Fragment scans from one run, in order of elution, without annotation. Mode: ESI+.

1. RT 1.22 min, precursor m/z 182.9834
m/z (Th);rel. int.
81.0673;6
81.9351;7
87.9475;8
88.9293;10
89.9386;7
90.9496;10
91.0550;14
95.9697;7
97.9672;100
100.9304;7
101.9306;9
102.9713;13
106.9433;7
110.0717;8
112.9552;17
113.9647;51
115.9420;8
115.9804;12
116.9788;8
118.0466;6
118.9370;6
125.9581;6
131.9750;45
136.9526;22
137.0276;6
137.0545;5
140.9504;5
141.9598;16
142.9530;8
148.9759;6
149.9890;6
159.9718;12
171.0351;8
175.9546;8

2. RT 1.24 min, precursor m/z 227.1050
m/z (Th);rel. int.
81.0429;7
82.0507;5
83.0585;27
93.0438;17
95.0586;7
100.9322;2
109.0638;13
110.0707;71
111.0735;4
111.0928;4
116.9454;2
116.9705;2
117.9788;3
128.9511;3
136.0509;100
137.0538;5
138.1041;8
154.0641;19
156.0801;2
157.0102;2
182.0567;5
182.0943;46
183.0968;5

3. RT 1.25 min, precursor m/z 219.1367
m/z (Th);rel. int.
83.0844;4
84.0792;100
84.9576;17
85.0627;10
85.0825;4
90.0554;4
90.9456;4
97.0054;4
102.9679;3
112.1110;9
120.9132;4
125.9860;6
128.0705;10
128.9474;5
146.9940;3
147.0753;3
155.0811;15
156.0743;5
158.0040;3
161.0285;5
167.9500;4
170.1080;4
171.0152;4
191.9440;3

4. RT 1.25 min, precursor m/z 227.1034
m/z (Th);rel. int.
81.0434;4
83.0575;19
84.0772;3
84.9579;10
93.0428;11
94.0497;3
95.0603;13
101.9799;3
107.9501;3
108.0533;3
109.0640;12
110.0711;64
111.0559;4
112.0526;3
113.9636;7
118.0396;4
118.0735;3
118.9444;6
123.0819;3
131.9741;5
133.0146;3
136.0511;100
137.0538;13
138.0567;3
139.1084;3
141.9588;3
143.0464;3
150.9761;5
152.0197;2
154.0615;8
169.0911;3
169.9581;3
182.0536;6
182.0952;31
183.1012;3
198.9603;2

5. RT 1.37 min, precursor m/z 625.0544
m/z (Th);rel. int.
331.9579;2
351.9638;2
393.9747;4
413.9783;2
415.9759;2
455.9892;3
475.9948;3
477.9906;6
540.0071;15
541.0126;2
558.0170;4
622.0291;100
623.0319;18

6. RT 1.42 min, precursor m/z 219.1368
m/z (Th);rel. int.
82.0671;5
84.0785;100
85.0477;3
101.0642;2
112.0953;3
127.0869;6
128.0705;10
130.9416;3
139.8909;4
141.0055;3
143.9731;3
144.0002;3
144.9770;3
150.9671;4
155.0811;20
156.1024;7
169.9441;3
172.0076;5
177.0209;3
184.0044;3
188.9743;3
198.9321;3
219.1356;5

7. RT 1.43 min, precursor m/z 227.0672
m/z (Th);rel. int.
82.0499;10
83.0582;31
88.9478;5
90.9445;6
91.0519;6
93.0321;5
95.0591;5
100.9335;6
105.9428;10
107.0816;7
108.0557;10
109.0623;6
110.0708;64
111.0900;6
115.9664;7
116.9698;6
117.9362;5
120.0787;8
121.0165;4
125.0232;6
128.9518;11
136.0501;100
149.0158;7
154.0638;13
154.9794;4
156.0065;7
160.0332;7
164.0565;6
164.9239;5
182.0595;5
182.0952;79
217.8650;5
225.0405;5

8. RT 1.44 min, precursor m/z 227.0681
m/z (Th);rel. int.
81.0405;4
84.9574;5
93.0427;4
93.0702;5
94.0459;4
98.9622;5
105.9311;6
106.9915;5
109.0614;16
110.0711;29
112.9902;5
113.9618;4
118.0401;8
118.9445;4
119.9485;4
121.0722;5
123.0799;11
123.9464;5
126.9623;4
127.0188;5
133.9292;4
134.0967;4
135.9500;4
136.0508;100
137.0527;7
139.1035;5
141.9591;4
144.9220;4
154.0616;13
158.9972;4
182.0930;32
183.0981;4
194.9924;5
199.0551;4

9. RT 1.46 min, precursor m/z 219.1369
m/z (Th);rel. int.
82.0624;3
84.0789;100
84.9577;4
85.0642;2
90.0528;2
91.0511;2
99.9902;3
102.0895;2
110.0603;5
111.0893;5
127.0840;2
128.0732;13
130.1074;2
137.9599;2
152.9496;2
155.0839;16
156.1034;5
214.9295;3

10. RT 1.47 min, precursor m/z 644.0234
m/z (Th);rel. int.
150.0071;76
175.0584;55
239.0926;71
245.1135;76
262.8435;55
290.0639;92
303.0040;58
360.8173;79
368.9121;74
372.2743;74
376.9849;61
380.4251;63
391.7236;95
395.1701;61
407.8344;68
416.8575;58
417.9291;82
418.9018;61
524.8672;66
529.9618;66
548.9224;79
580.1706;58
602.0305;100
621.7257;76

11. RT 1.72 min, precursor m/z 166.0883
m/z (Th);rel. int.
77.0374;6
79.0529;4
83.9330;2
84.9586;13
91.0525;10
93.0681;6
102.9703;3
103.0534;56
104.0568;3
107.0483;5
120.0812;100
121.0859;6
131.0484;2
137.9814;2

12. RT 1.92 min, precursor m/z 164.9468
m/z (Th);rel. int.
77.0351;3
79.0547;4
80.9479;4
81.0323;5
84.9575;16
90.9419;3
91.0550;11
93.0776;9
94.0721;2
95.0667;4
98.9885;3
103.0541;37
104.9492;3
105.9285;2
119.0730;4
120.0808;100
121.0844;5
122.9003;2
129.9650;3
130.8873;4
136.9535;3

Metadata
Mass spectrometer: maXis
This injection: run type: standard; method: maXis Q-ToF LC-MS/MS; material: synthetic conjugated bile acid mixture (bile acids CA, CDCA, DCA, HDCA, UDCA, muricholic acids with amino acids)
Data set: Synthetic Conjugated Bile Acid Mixtures qtof
